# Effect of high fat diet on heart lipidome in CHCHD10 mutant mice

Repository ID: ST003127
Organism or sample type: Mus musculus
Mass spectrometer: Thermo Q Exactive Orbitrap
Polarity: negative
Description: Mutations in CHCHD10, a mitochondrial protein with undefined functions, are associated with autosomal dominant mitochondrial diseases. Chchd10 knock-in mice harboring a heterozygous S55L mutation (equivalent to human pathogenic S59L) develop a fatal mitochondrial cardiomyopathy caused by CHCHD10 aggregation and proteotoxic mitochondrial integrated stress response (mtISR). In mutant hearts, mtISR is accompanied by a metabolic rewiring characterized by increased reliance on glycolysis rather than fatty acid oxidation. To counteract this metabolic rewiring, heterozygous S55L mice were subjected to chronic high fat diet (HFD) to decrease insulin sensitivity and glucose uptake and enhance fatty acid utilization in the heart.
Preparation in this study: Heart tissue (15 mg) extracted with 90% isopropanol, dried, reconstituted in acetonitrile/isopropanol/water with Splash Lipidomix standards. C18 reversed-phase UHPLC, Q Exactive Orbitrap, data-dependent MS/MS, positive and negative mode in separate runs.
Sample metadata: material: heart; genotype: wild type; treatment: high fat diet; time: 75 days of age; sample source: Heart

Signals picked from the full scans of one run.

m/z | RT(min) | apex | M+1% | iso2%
343.228 | 5.34 | 2.4e5 | 28 | -
533.288 | 5.34 | 1.8e5 | 33 | -
1107.663 | 5.34 | 1.5e5 | 65 | -
279.233 | 5.34 | 7.8e4 | - | -
309.169 | 5.34 | 7.0e4 | - | -
716.279 | 5.34 | 6.7e4 | - | -
1128.587 | 5.34 | 6.6e4 | - | -
1179.587 | 5.34 | 5.6e4 | - | -
606.302 | 5.34 | 5.3e4 | - | -
1043.611 | 5.36 | 6.8e5 | 56 | 24
297.243 | 5.36 | 5.5e5 | 24 | -
486.344 | 5.36 | 4.7e5 | 31 | -
616.303 | 5.36 | 4.6e5 | 33 | -
1083.664 | 5.36 | 3.6e5 | 54 | 22
554.302 | 5.36 | 3.5e5 | 46 | 35
700.306 | 5.36 | 2.6e5 | 45 | -
648.292 | 5.36 | 2.1e5 | - | -
694.289 | 5.36 | 1.8e5 | - | -
684.290 | 5.36 | 1.7e5 | - | -
1151.651 | 5.36 | 1.2e5 | 47 | -
844.517 | 5.36 | 1.1e5 | - | -
649.310 | 5.36 | 1.1e5 | - | -
712.262 | 5.36 | 1.0e5 | - | -
608.357 | 5.36 | 8.8e4 | - | -
710.261 | 5.36 | 7.8e4 | - | -
1111.599 | 5.38 | 1.8e5 | 55 | -
631.337 | 5.38 | 1.7e5 | - | -
1133.679 | 5.38 | 1.5e5 | 52 | -
554.327 | 5.38 | 1.3e5 | 43 | 16
291.160 | 5.38 | 1.2e5 | - | -
236.105 | 5.38 | 8.5e4 | - | -
768.293 | 5.38 | 6.6e4 | - | -
231.932 | 5.40 | 2.7e5 | - | -
682.334 | 5.40 | 2.6e5 | 48 | -
1093.626 | 5.40 | 1.5e5 | 76 | -
557.287 | 5.40 | 1.1e5 | - | -
666.319 | 5.40 | 1.0e5 | - | -
604.318 | 5.40 | 9.0e4 | - | -
390.870 | 5.40 | 8.8e4 | - | -
362.875 | 5.40 | 7.1e4 | - | -
698.309 | 5.40 | 5.1e4 | - | -
744.306 | 5.40 | 5.0e4 | - | -
1019.612 | 5.42 | 3.8e5 | 54 | 22
1069.626 | 5.42 | 1.9e5 | 56 | -
1047.547 | 5.42 | 1.7e5 | 62 | -
750.321 | 5.42 | 7.9e4 | - | -
601.230 | 5.42 | 7.0e4 | - | -
654.342 | 5.42 | 6.7e4 | - | -
1087.598 | 5.42 | 6.6e4 | 63 | -
221.155 | 5.42 | 5.3e4 | - | -
585.257 | 5.44 | 4.0e5 | 33 | -
647.320 | 5.44 | 3.9e5 | 41 | -
1025.565 | 5.44 | 3.4e5 | 68 | 14
450.263 | 5.44 | 3.4e5 | 26 | -
1001.564 | 5.44 | 2.3e5 | 51 | 29
598.256 | 5.44 | 2.1e5 | 28 | -
636.254 | 5.44 | 1.9e5 | 58 | -
433.236 | 5.44 | 1.5e5 | 21 | -
616.326 | 5.44 | 1.4e5 | 36 | -
630.236 | 5.44 | 1.4e5 | - | -
303.233 | 5.44 | 1.3e5 | - | -
620.237 | 5.44 | 1.3e5 | 37 | -
503.316 | 5.44 | 1.2e5 | - | -
1023.547 | 5.44 | 1.0e5 | - | -
698.225 | 5.44 | 7.1e4 | - | -
652.227 | 5.44 | 5.5e4 | - | -
584.238 | 5.46 | 1.2e5 | - | -
558.237 | 5.46 | 8.8e4 | - | -
704.242 | 5.46 | 5.9e4 | - | -
648.209 | 5.46 | 5.4e4 | - | -
620.262 | 5.48 | 1.2e5 | 36 | -
367.216 | 5.48 | 9.8e4 | - | -
653.247 | 5.48 | 6.1e4 | - | -
598.308 | 5.50 | 8.9e4 | - | -
335.184 | 5.50 | 6.4e4 | - | -
705.318 | 5.50 | 5.6e4 | - | -
267.197 | 5.52 | 6.6e5 | 19 | -
566.312 | 5.54 | 3.6e5 | 23 | -
653.302 | 5.54 | 2.5e5 | 40 | 10
539.293 | 5.54 | 2.0e5 | 26 | 29
404.206 | 5.54 | 9.9e4 | - | -
768.294 | 5.54 | 9.0e4 | 43 | -
712.261 | 5.54 | 7.9e4 | 51 | -
455.203 | 5.54 | 5.9e4 | - | -
652.347 | 5.54 | 5.3e4 | - | -
591.288 | 5.56 | 5.6e5 | 32 | 10
387.215 | 5.56 | 3.1e5 | 26 | -
995.612 | 5.56 | 2.5e5 | 43 | -
838.561 | 5.56 | 2.2e5 | 50 | -
301.217 | 5.56 | 1.9e5 | 29 | -
649.311 | 5.56 | 1.7e5 | 39 | -
1151.651 | 5.56 | 1.4e5 | 115 | -
762.277 | 5.56 | 9.4e4 | 44 | -
710.260 | 5.56 | 8.9e4 | - | -
906.548 | 5.56 | 8.4e4 | - | -
643.342 | 5.56 | 7.9e4 | - | -
709.254 | 5.56 | 7.0e4 | - | -
844.518 | 5.56 | 7.0e4 | - | -
481.275 | 5.56 | 6.2e4 | - | -
639.279 | 5.56 | 6.2e4 | - | -
830.264 | 5.56 | 6.1e4 | - | -
1063.598 | 5.56 | 5.9e4 | - | -
355.205 | 5.56 | 5.8e4 | - | -
574.255 | 5.56 | 5.8e4 | - | -
948.372 | 5.56 | 5.8e4 | 58 | -
1073.635 | 5.56 | 5.7e4 | - | -
294.179 | 5.56 | 5.6e4 | - | -
701.279 | 5.56 | 5.2e4 | - | -
464.150 | 5.56 | 5.2e4 | - | -
752.276 | 5.56 | 5.2e4 | - | -
616.303 | 5.58 | 5.0e5 | - | -
1083.664 | 5.58 | 4.9e5 | 62 | 19
554.302 | 5.58 | 4.8e5 | 30 | 37
700.306 | 5.58 | 3.1e5 | 33 | 10
648.293 | 5.58 | 2.3e5 | - | -
694.289 | 5.58 | 1.9e5 | 35 | -
684.290 | 5.58 | 1.6e5 | 37 | -
323.259 | 5.58 | 1.5e5 | 21 | -
512.359 | 5.58 | 1.5e5 | 28 | -
594.282 | 5.58 | 1.4e5 | 34 | -
716.280 | 5.58 | 1.3e5 | - | -
517.251 | 5.58 | 1.3e5 | - | -
1045.626 | 5.58 | 1.3e5 | 82 | -
622.289 | 5.58 | 1.2e5 | 32 | 31
717.295 | 5.58 | 1.1e5 | - | -
415.226 | 5.58 | 1.0e5 | - | -
608.358 | 5.58 | 8.7e4 | - | -
460.156 | 5.58 | 8.6e4 | 41 | -
1100.654 | 5.58 | 7.4e4 | 57 | -
461.268 | 5.58 | 7.1e4 | - | -
279.233 | 5.58 | 7.1e4 | - | -
642.341 | 5.58 | 7.0e4 | - | -
830.502 | 5.58 | 5.6e4 | 68 | -
784.268 | 5.58 | 5.3e4 | - | -
411.242 | 5.58 | 5.2e4 | - | -
690.277 | 5.58 | 5.1e4 | - | -
690.005 | 5.58 | 5.0e4 | - | -
484.277 | 5.60 | 7.9e4 | - | -
858.534 | 5.60 | 7.2e4 | 69 | -
552.331 | 5.60 | 6.8e4 | - | -
528.273 | 5.64 | 4.9e5 | 30 | -
526.315 | 5.64 | 2.4e5 | 29 | -
520.270 | 5.66 | 5.0e5 | 29 | -
493.252 | 5.66 | 1.9e5 | 22 | 40
407.188 | 5.66 | 1.6e5 | 22 | -
424.178 | 5.66 | 1.3e5 | 26 | -
457.275 | 5.66 | 8.0e4 | - | -
571.268 | 5.66 | 5.9e4 | 48 | -
617.306 | 5.68 | 1.9e5 | 32 | -
447.215 | 5.68 | 6.2e4 | - | -
726.322 | 5.68 | 5.0e4 | - | -
362.237 | 5.70 | 6.0e5 | 21 | 4
631.337 | 5.70 | 2.6e5 | 29 | -
663.346 | 5.70 | 2.2e5 | 44 | 10
801.985 | 5.70 | 1.7e5 | - | -
658.335 | 5.70 | 1.6e5 | 38 | -
641.304 | 5.70 | 1.4e5 | 38 | -
666.320 | 5.70 | 1.4e5 | 29 | -
604.319 | 5.70 | 1.2e5 | - | -
554.325 | 5.70 | 1.1e5 | 33 | -
623.321 | 5.70 | 1.1e5 | 32 | -
607.338 | 5.70 | 9.1e4 | - | -
665.293 | 5.70 | 7.8e4 | - | -
784.995 | 5.70 | 7.0e4 | - | -
744.306 | 5.70 | 6.6e4 | 29 | -
408.252 | 5.70 | 5.0e4 | - | -
682.335 | 5.71 | 4.3e5 | 38 | 8
750.322 | 5.71 | 1.4e5 | 28 | -
574.256 | 5.71 | 1.0e5 | 25 | -
699.326 | 5.71 | 6.7e4 | - | -
606.237 | 5.71 | 6.3e4 | - | -
698.309 | 5.71 | 6.2e4 | - | -
680.242 | 5.71 | 5.7e4 | - | -
544.266 | 5.73 | 4.5e5 | 28 | -
561.257 | 5.73 | 1.8e5 | 24 | -
577.277 | 5.73 | 1.6e5 | 31 | 16
612.254 | 5.73 | 1.3e5 | 38 | -
522.284 | 5.73 | 6.9e4 | - | -
293.213 | 5.73 | 6.4e4 | - | -
594.265 | 5.73 | 6.0e4 | - | -
560.240 | 5.73 | 5.8e4 | - | -
534.237 | 5.73 | 5.3e4 | - | -
953.565 | 5.73 | 5.1e4 | 51 | -
640.363 | 5.75 | 2.4e5 | 33 | 11
554.288 | 5.75 | 2.0e5 | 36 | -
529.332 | 5.75 | 1.5e5 | 31 | -
629.247 | 5.75 | 6.4e4 | - | -
643.320 | 5.77 | 1.6e5 | 31 | -
504.274 | 5.77 | 8.8e4 | 42 | -
321.244 | 5.77 | 8.4e4 | 13 | -
249.978 | 5.77 | 8.2e4 | - | -
960.560 | 5.77 | 6.5e4 | 44 | -
1052.623 | 5.77 | 5.1e4 | - | -
568.251 | 5.79 | 2.8e5 | 26 | -
619.249 | 5.79 | 2.2e5 | 24 | -
967.555 | 5.79 | 1.2e5 | 55 | -
250.145 | 5.79 | 1.2e5 | 13 | -
279.233 | 5.79 | 1.1e5 | 18 | -
567.234 | 5.79 | 9.4e4 | - | -
989.537 | 5.79 | 9.2e4 | 52 | -
